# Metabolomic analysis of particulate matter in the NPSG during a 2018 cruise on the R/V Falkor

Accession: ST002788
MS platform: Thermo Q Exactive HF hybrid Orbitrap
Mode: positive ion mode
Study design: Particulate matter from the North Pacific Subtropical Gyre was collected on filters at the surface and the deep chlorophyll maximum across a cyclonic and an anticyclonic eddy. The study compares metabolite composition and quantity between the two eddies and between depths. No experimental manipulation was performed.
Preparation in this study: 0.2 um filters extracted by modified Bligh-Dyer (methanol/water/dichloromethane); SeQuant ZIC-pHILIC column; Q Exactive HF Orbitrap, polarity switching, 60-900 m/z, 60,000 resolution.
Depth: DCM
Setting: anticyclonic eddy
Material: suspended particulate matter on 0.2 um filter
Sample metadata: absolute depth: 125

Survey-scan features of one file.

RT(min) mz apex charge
15.48 275.149 3.4e4 -
15.48 339.926 3.4e4 -
15.48 173.993 3.2e4 -
15.48 330.191 2.8e4 -
15.48 157.122 2.4e4 -
15.50 137.133 2.8e4 -
15.50 103.051 2.5e4 -
15.51 89.108 2.5e4 -
15.53 249.185 3.4e4 -
15.53 360.238 3.3e4 -
15.53 201.963 3.0e4 -
15.53 216.123 2.8e4 -
15.56 142.123 3.5e4 -
15.56 408.259 3.4e4 -
15.57 228.232 2.4e4 -
15.59 221.117 3.1e4 -
15.59 251.164 3.0e4 -
15.59 227.092 2.9e4 -
15.59 138.100 2.9e4 -
15.59 161.133 2.8e4 -
15.59 88.051 2.7e4 -
15.62 232.191 3.7e4 -
15.64 201.039 3.3e4 -
15.64 418.244 3.3e4 -
15.64 243.207 2.5e4 -
15.64 140.079 2.4e4 -
15.64 376.197 2.3e4 -
15.67 96.089 3.6e4 -
15.69 158.165 3.4e4 -
15.69 93.022 3.1e4 -
15.70 264.181 3.5e4 -
15.70 408.259 3.3e4 -
15.70 192.062 2.6e4 -
15.73 157.122 2.8e4 -
15.73 142.086 2.7e4 -
15.73 225.980 2.5e4 -
15.75 84.045 2.7e4 -
15.75 314.998 2.6e4 -
15.76 170.068 7.9e4 -
15.76 159.117 2.7e4 -
